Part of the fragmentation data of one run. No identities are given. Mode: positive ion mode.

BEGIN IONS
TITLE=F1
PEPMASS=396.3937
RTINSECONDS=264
55.0564 28
57.0721 24
59.0633 999
71.0871 40
101.0607 79
113.1345 35
119.0743 10
149.0233 485
249.0766 49
261.1504 47
264.1209 10
277.0182 13
338.3441 12
361.2135 12
379.2119 264
379.2526 12
379.3213 28
396.3955 324
END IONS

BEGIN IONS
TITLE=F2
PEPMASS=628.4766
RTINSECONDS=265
133.0661 29
177.0908 274
221.0861 11
223.0642 36
266.9988 29
281.0503 48
297.0833 19
299.0694 12
341.0207 25
355.0701 169
371.1012 154
415.2359 37
429.0925 38
445.1206 59
467.3681 11
503.1039 29
521.1206 15
569.3341 15
593.1539 39
611.1524 11
611.4396 98
628.4773 999
END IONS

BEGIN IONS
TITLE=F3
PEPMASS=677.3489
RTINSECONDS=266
59.0631 85
184.0694 21
195.0310 21
615.2006 38
617.1767 654
617.3500 25
617.4395 341
641.4291 26
677.3460 999
END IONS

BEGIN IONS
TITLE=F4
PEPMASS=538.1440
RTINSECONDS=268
190.9995 15
207.0322 286
209.0105 31
223.0638 999
225.0428 145
265.0194 13
281.0510 695
297.0815 119
299.0617 285
326.9643 11
341.0174 11
415.0391 27
503.1048 84
521.1177 377
538.1428 245
END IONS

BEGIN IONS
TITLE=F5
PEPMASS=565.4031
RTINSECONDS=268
133.0988 35
137.1009 28
157.0962 30
159.1224 23
191.1550 28
195.0374 178
209.1341 23
223.1471 20
261.1716 22
283.2043 48
289.1977 39
310.9850 32
329.0004 51
329.0126 43
335.2364 29
361.2556 80
371.0530 401
375.2530 40
427.3089 100
485.3501 28
530.3846 21
565.4016 999
END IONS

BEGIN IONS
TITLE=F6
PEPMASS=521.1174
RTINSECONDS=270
195.0394 104
207.0322 386
223.0649 725
225.0414 161
281.0540 999
297.0801 92
299.0638 289
503.1168 361
521.1202 327
END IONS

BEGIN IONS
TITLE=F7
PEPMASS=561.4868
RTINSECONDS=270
59.0668 11
131.0852 12
195.0377 18
207.0339 5
217.0145 16
237.0863 34
238.0874 27
307.2672 12
321.2873 44
385.3411 21
431.3912 7
433.4015 22
501.3144 16
515.3146 16
543.4710 22
544.4218 8
561.4921 999
END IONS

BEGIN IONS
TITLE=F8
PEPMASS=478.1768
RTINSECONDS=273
59.0648 14
73.0489 36
195.0386 16
207.0319 119
221.0869 157
223.0627 245
225.0440 67
239.0904 24
265.0167 51
266.9998 219
268.9874 14
281.0508 614
285.0053 30
285.0175 30
297.0827 337
299.0635 104
311.2882 15
355.0702 666
371.1006 999
419.3571 14
445.3853 24
478.1783 251
END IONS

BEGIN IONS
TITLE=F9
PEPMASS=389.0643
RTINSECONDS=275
116.9677 258
134.9784 51
152.9909 21
195.0361 999
329.0068 18
371.0553 213
389.0650 60
END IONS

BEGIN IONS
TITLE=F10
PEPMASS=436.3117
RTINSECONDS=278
71.0875 14
83.0802 9
85.1017 9
98.9753 12
127.1472 10
149.0213 48
293.1729 8
310.2092 25
334.2550 13
365.2687 36
372.2690 14
374.2733 38
374.3046 18
376.2881 630
380.2813 14
391.2804 23
392.2814 28
394.2935 179
419.1607 39
419.3145 90
419.3547 48
436.3075 999
END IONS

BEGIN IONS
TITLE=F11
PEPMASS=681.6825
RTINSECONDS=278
327.0854 14
343.3551 25
344.3499 999
621.3027 32
664.4270 24
664.4769 18
681.6897 257
END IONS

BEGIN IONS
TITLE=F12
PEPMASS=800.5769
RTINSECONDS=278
184.0736 175
185.0748 17
195.0374 12
463.3724 10
780.5620 26
781.5276 30
782.5635 999
800.5730 703
END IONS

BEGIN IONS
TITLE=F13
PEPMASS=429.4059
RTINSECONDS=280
57.0731 21
67.0561 73
81.0716 22
109.1023 765
127.1119 142
165.0902 17
181.0023 20
196.9941 15
247.0676 10
267.2673 75
341.0194 18
383.3357 48
393.3734 576
411.3835 999
412.3878 24
END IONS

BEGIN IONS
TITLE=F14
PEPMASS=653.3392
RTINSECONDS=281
151.1015 7
181.0232 7
184.0623 11
184.0780 7
211.0517 12
237.0901 25
241.0650 15
245.0891 11
353.1888 54
383.2011 37
391.1061 34
391.1273 13
401.2081 33
417.1594 14
447.1689 144
495.2953 18
608.3275 67
618.1773 27
622.3038 14
636.3989 34
636.5284 21
653.3395 999
END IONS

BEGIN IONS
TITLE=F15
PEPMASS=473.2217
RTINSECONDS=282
57.0730 10
117.0105 18
147.0205 129
147.1174 44
159.0203 16
165.0311 55
210.9918 32
215.0828 11
223.0515 11
225.0679 12
229.0026 50
279.1138 12
305.0340 57
305.1317 11
335.1766 16
361.0969 126
361.1931 22
387.1472 11
417.1588 999
473.2213 366
END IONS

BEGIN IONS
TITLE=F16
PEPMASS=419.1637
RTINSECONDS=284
57.0724 48
71.0874 94
85.1031 76
127.1501 72
147.1148 21
149.0231 369
167.0377 30
195.0363 24
217.1509 25
223.0503 18
229.0011 16
231.0100 17
271.2115 17
273.2164 29
275.1642 86
281.1205 33
293.1749 64
306.0578 24
337.1877 110
362.0894 39
363.1012 88
419.1654 999
END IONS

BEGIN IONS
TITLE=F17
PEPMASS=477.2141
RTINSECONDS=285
57.0744 16
147.0215 15
147.1174 18
159.0802 19
187.1128 11
193.0411 22
205.0399 15
213.1636 24
215.1427 95
223.0521 150
241.0640 15
243.1745 37
271.2067 177
279.1140 248
281.1357 12
297.1265 20
305.0348 161
335.1773 498
343.0893 15
361.0971 382
417.1585 999
435.1739 19
END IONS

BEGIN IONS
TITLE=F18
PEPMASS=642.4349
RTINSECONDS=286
119.0858 28
239.2405 13
281.1215 12
338.1835 13
339.1884 13
385.2955 20
455.1338 11
456.1423 26
457.1216 12
467.3681 11
487.3492 12
505.3532 36
511.1902 12
512.1969 92
513.1953 98
568.2575 52
569.2590 132
624.3246 49
625.3210 999
625.4093 117
625.4484 11
642.4390 79
END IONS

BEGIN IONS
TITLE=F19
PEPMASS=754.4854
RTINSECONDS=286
59.0635 24
133.1011 65
134.0611 24
134.0778 77
184.0704 116
281.0474 40
335.1787 43
417.1583 169
621.2536 44
621.3156 464
623.3220 59
639.3359 75
650.3455 30
677.2296 62
681.1940 200
694.3475 136
694.3690 171
736.4890 48
737.2403 999
737.2748 245
754.4784 122
754.4946 57
END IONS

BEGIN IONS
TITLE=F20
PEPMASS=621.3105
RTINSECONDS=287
159.0806 13
193.0405 10
205.0412 10
213.1634 16
215.1429 44
223.0519 124
241.0620 19
241.1942 16
243.1738 17
271.2056 110
279.1147 147
297.1256 24
321.0284 12
335.1769 153
377.0901 18
397.0596 50
433.1533 61
453.1213 223
509.1832 605
565.2459 396
619.3205 17
621.3062 999
END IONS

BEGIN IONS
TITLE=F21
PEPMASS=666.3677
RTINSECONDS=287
271.2046 12
279.1142 18
335.1769 21
433.1517 26
453.1222 29
509.1836 114
565.2457 87
621.3083 999
666.3661 915
END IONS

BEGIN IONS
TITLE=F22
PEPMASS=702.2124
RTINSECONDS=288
149.0444 22
207.0328 34
223.0636 175
266.9990 116
281.0511 205
285.0093 35
297.0822 127
299.0620 43
315.0920 36
341.0173 320
355.0696 844
359.0270 54
371.1010 773
429.0879 536
445.1190 544
503.1067 25
519.1367 49
644.2950 25
651.1414 28
667.1734 176
685.1876 21
702.2111 999
END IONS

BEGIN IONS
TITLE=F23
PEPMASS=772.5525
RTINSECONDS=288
152.0680 10
184.0741 147
355.0694 7
565.2451 16
589.4753 5
621.3022 157
621.3560 7
638.3414 60
643.2946 16
754.5386 26
770.1096 8
772.5443 999
END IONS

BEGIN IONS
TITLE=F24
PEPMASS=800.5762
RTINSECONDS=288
184.0728 223
185.0766 14
621.3015 21
782.5631 999
800.5737 681
END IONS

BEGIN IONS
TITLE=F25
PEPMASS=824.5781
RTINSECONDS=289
184.0737 194
621.3151 37
638.3241 14
704.3036 43
720.2803 12
722.3094 33
782.3497 11
806.5640 999
824.5737 813
END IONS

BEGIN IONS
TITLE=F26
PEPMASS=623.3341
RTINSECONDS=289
223.0513 118
224.0559 107
225.0589 42
271.2056 67
272.2087 80
273.2124 53
279.1143 99
280.1179 117
281.1198 78
335.1768 84
336.1806 120
337.1810 93
434.1543 41
435.1606 53
453.1256 52
454.1256 173
455.1292 217
509.1825 83
510.1865 554
511.1915 999
566.2484 190
567.2521 785
END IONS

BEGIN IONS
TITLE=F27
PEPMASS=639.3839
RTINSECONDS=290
215.1427 26
223.0517 65
224.0550 40
271.2054 57
272.2090 68
279.1144 81
280.1176 76
335.1775 94
336.1809 115
398.0640 26
453.1219 94
454.1255 121
509.1832 205
510.1862 295
565.2471 117
566.2485 386
620.3196 30
621.3102 97
622.3105 999
623.7322 25
623.9462 50
624.1399 28
END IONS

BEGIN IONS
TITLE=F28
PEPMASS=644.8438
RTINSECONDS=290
216.1439 90
223.0540 172
224.0542 175
271.2044 119
272.2109 236
279.1159 211
280.1188 245
297.1251 97
298.1333 120
321.0154 76
336.1836 88
377.0827 145
397.0665 85
398.0659 268
434.1558 171
453.1185 230
454.1292 536
509.1836 679
510.1845 999
566.2543 311
622.2684 67
622.3104 994
END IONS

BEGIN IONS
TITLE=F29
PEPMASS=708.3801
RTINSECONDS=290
88.0759 90
223.0559 31
268.9962 22
343.0111 21
345.0128 33
357.0648 40
358.0681 24
359.0622 27
372.1017 22
373.1061 40
374.1016 30
375.0956 26
377.0890 24
433.0844 29
449.1172 33
449.1447 16
450.1217 16
451.1122 33
621.3116 110
673.1772 38
706.0653 20
708.3779 999
END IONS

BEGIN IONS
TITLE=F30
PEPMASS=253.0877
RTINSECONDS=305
59.0635 478
88.9377 17
114.9532 22
116.9685 684
134.9785 64
152.9916 39
195.0366 999
236.1745 22
253.0896 93
END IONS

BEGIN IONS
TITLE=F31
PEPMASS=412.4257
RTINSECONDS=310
59.0633 999
87.0467 55
100.1147 100
115.0769 50
121.1028 41
175.1311 65
217.0169 75
218.0248 60
228.2318 105
232.9803 91
250.9903 49
274.9391 71
293.0059 196
310.9810 69
352.0438 61
354.3873 35
367.2724 59
367.3829 118
395.2628 429
395.2860 122
395.3849 150
412.4258 889
END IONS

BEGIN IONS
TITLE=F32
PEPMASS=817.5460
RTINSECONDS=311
163.1117 56
179.1073 45
184.0743 18
195.0368 18
219.1752 165
364.1873 34
470.2283 88
475.2665 8
526.2875 73
576.2709 104
582.3412 8
582.3646 23
632.3335 187
670.3833 12
688.3938 500
697.5225 24
731.4920 10
744.4540 187
757.5242 24
800.5149 97
814.9150 9
817.5466 999
END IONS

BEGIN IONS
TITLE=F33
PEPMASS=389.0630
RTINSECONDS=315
116.9681 270
134.9787 35
152.9888 15
195.0362 999
329.0074 11
371.0549 186
389.0648 72
END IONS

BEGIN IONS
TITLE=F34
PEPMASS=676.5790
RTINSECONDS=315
86.0976 13
125.0001 22
184.0739 999
185.0770 196
658.5350 34
END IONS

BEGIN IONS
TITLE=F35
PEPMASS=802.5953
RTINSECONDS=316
184.0731 200
784.5833 999
802.5894 639
END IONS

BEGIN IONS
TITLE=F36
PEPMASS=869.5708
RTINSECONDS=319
184.0737 222
575.5026 11
657.5251 14
675.5411 999
697.5194 27
749.4708 22
809.4786 11
869.5745 257
END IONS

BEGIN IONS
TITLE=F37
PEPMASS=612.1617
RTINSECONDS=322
207.0325 89
209.0132 17
223.0637 340
225.0452 43
265.0204 21
267.0009 50
280.9433 11
281.0520 920
283.0241 12
285.0082 14
297.0834 671
299.0624 249
355.0712 999
371.1002 59
373.0845 105
400.9893 20
505.0854 17
595.1373 230
612.1656 586
END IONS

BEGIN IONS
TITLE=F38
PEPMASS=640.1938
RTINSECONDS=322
159.1067 11
165.1008 11
177.1280 11
195.0349 103
205.1270 16
241.0556 17
279.1047 14
281.0498 19
336.1806 26
355.0623 26
429.3666 37
510.1734 103
511.1721 32
511.1935 95
566.2585 76
567.2356 40
581.3953 14
622.3093 14
622.3300 49
623.3136 786
638.1351 142
640.1969 999
END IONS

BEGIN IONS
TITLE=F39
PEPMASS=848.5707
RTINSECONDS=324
184.0783 19
195.0333 20
307.1736 7
520.1925 9
663.0419 10
665.5053 160
667.1376 10
675.0400 50
701.5753 10
720.5275 32
721.0621 8
743.5161 13
775.4741 23
788.5095 22
789.4985 211
789.5514 9
813.2516 24
818.4780 8
830.5911 19
831.5309 32
845.7928 19
848.5786 999
END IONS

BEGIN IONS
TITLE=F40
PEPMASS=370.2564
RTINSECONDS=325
79.0598 9
86.0946 23
118.9165 13
118.9220 16
136.9265 17
162.9468 229
180.9662 13
184.0732 38
222.0219 40
262.2510 155
325.3167 18
325.3322 40
340.7204 36
353.2327 18
353.2725 120
353.3453 60
361.2516 115
361.2645 41
370.2571 999
END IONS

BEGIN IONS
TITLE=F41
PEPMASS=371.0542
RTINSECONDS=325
59.0611 56
114.9515 37
116.9678 319
118.9248 53
118.9796 41
129.0565 39
135.9254 20
162.9476 142
180.9606 63
192.9012 38
195.0351 708
210.9081 30
222.0234 41
262.2538 109
263.2584 34
268.9508 124
311.0013 73
329.0062 163
353.0378 65
353.0524 26
361.7555 252
371.0534 999
END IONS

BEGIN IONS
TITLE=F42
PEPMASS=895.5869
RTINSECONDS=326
184.0729 163
701.5569 999
895.5856 211
END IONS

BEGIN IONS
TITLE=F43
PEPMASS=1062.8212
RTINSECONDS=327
184.0739 100
540.4713 15
664.4666 103
664.5018 17
665.4806 13
697.5154 10
697.5340 15
701.5549 655
702.5627 38
711.4807 25
711.5013 30
721.2465 13
723.5392 999
724.5458 61
724.5681 21
725.5188 18
725.5507 13
1004.6198 58
1062.8169 487
END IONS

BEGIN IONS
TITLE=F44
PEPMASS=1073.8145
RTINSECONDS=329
429.3744 17
430.3767 13
540.4760 84
582.2539 15
583.2370 13
583.2599 24
584.2643 39
622.3402 27
643.3198 51
664.4637 206
679.4136 20
707.6094 16
708.5677 36
708.5887 12
723.5378 999
724.5085 12
724.5446 53
739.5005 13
1011.6600 20
1013.5777 44
1053.6293 15
1073.8080 707
END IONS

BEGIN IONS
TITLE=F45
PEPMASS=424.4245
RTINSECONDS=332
59.0630 999
89.0629 56
101.0608 119
133.0911 46
149.0259 191
195.0328 110
230.2517 60
239.1560 184
364.2500 151
364.2657 442
364.7556 76
407.3544 140
424.4258 550
END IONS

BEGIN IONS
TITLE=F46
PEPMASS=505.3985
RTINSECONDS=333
59.0631 728
59.0905 8
147.0635 31
281.0517 30
417.0439 22
445.3843 38
470.3707 146
470.3930 16
505.3983 999
END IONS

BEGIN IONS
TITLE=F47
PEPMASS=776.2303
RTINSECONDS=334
149.0448 26
207.0318 30
221.0844 27
223.0637 162
266.9990 117
281.0514 377
285.0092 38
297.0829 167
299.0618 77
341.0181 330
355.0698 835
359.0290 62
371.1012 999
389.1115 71
415.0365 74
429.0886 587
445.1200 585
503.1072 382
519.1378 147
725.1632 26
741.1947 369
776.2291 767
END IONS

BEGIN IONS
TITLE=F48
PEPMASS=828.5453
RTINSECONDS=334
184.0726 197
185.0766 7
355.0721 15
551.5002 43
645.4900 11
683.4518 12
769.4725 12
810.5972 495
811.5236 7
828.5555 999
END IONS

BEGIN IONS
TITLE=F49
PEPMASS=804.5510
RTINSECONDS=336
184.0736 199
804.5524 999
END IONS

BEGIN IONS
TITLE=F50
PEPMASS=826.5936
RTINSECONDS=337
184.0735 223
621.4666 12
621.4876 14
643.4661 190
767.4583 151
768.5392 20
808.5809 999
END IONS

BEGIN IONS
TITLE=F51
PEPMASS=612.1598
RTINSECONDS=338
73.0491 15
207.0329 74
221.0859 15
223.0630 279
225.0428 44
265.0286 13
266.9996 69
268.9777 12
280.1581 19
281.0521 699
285.0132 27
297.0823 379
299.0621 178
355.0703 833
371.1040 222
373.0785 47
400.9860 51
415.0397 21
505.0754 28
505.0934 35
595.1349 325
612.1658 999
END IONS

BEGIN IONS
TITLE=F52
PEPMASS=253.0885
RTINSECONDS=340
59.0630 410
88.9379 16
114.9525 16
116.9682 539
134.9787 50
152.9900 17
195.0366 999
253.0923 106
END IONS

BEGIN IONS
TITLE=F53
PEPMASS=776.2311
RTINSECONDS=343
184.0742 21
223.0633 47
267.0005 40
281.0524 127
285.0116 13
297.0834 56
299.0618 27
341.0186 124
355.0701 376
359.0294 19
371.1017 366
389.1100 16
415.0350 24
429.0882 179
445.1216 219
503.1085 118
519.1381 48
593.4526 54
717.4449 64
725.1639 14
741.1938 133
776.2282 999
END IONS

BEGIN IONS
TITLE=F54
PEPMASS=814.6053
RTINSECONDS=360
184.0739 123
756.5538 999
814.6046 186
END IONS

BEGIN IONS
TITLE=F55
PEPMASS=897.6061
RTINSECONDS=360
184.0741 171
703.5749 999
897.5995 191
END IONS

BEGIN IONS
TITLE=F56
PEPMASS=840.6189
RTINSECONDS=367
184.0742 112
782.5704 999
840.6210 188
END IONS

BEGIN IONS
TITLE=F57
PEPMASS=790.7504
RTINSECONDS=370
184.0734 377
185.0754 13
369.3512 999
386.3748 28
387.3544 12
404.3892 393
607.4695 84
649.5172 315
730.2334 15
731.4567 86
732.5489 808
751.5804 13
756.5523 65
757.5532 60
780.5471 85
781.5537 82
782.5652 185
783.5710 81
788.0081 17
790.7440 32
END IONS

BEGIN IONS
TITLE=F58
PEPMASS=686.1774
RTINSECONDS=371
207.0322 36
223.0647 132
225.0422 18
266.9992 59
268.9794 9
281.0511 221
285.0102 12
297.0839 106
299.0649 40
341.0191 51
355.0711 732
371.1011 489
373.0830 44
429.0899 148
445.1141 10
447.0999 32
669.1544 37
683.9798 10
686.1826 999
END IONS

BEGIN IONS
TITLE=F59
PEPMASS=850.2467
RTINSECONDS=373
221.0854 41
223.0645 115
266.9999 98
281.0524 267
285.0105 29
297.0832 123
299.0625 51
341.0193 283
355.0706 999
359.0295 51
371.1022 943
389.1118 34
415.0376 59
429.0897 516
445.1211 620
463.1302 31
503.1077 188
519.1394 120
577.1249 94
593.1568 30
815.2142 438
850.2485 855
END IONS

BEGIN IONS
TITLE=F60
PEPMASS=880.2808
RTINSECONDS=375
184.0737 42
373.1039 9
478.3265 9
496.3401 24
550.3326 12
599.4970 8
603.5396 7
623.5146 6
806.5621 135
807.5614 9
820.4841 14
877.4340 12
880.2811 999
END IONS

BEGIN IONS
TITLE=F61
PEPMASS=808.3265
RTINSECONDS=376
125.0014 29
184.0746 999
185.0776 228
186.0787 68
805.9802 40
END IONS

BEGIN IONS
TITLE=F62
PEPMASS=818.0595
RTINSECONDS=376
125.0046 29
184.0740 454
185.0785 86
623.5311 34
645.4872 147
646.4817 56
646.4965 64
759.5701 235
769.4811 271
770.4658 105
770.5063 56
806.5718 999
807.5734 975
808.5619 143
808.5881 182
809.5745 272
810.5692 41
810.5970 174
811.5771 82
811.6111 35
812.5627 32
818.0580 207
END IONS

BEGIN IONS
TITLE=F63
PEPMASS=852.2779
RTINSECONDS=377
223.0658 114
281.0531 232
283.0501 100
299.0723 95
341.0186 261
342.0192 117
343.0167 173
355.0705 999
356.0715 509
357.0687 740
371.1018 733
372.1028 384
373.0995 613
429.0880 273
430.0912 207
431.0889 398
445.1191 367
446.1198 211
447.1187 447
505.1061 166
521.1409 98
817.2091 839
END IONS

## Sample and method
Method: positive mode
Run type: pooled QC
Dataset: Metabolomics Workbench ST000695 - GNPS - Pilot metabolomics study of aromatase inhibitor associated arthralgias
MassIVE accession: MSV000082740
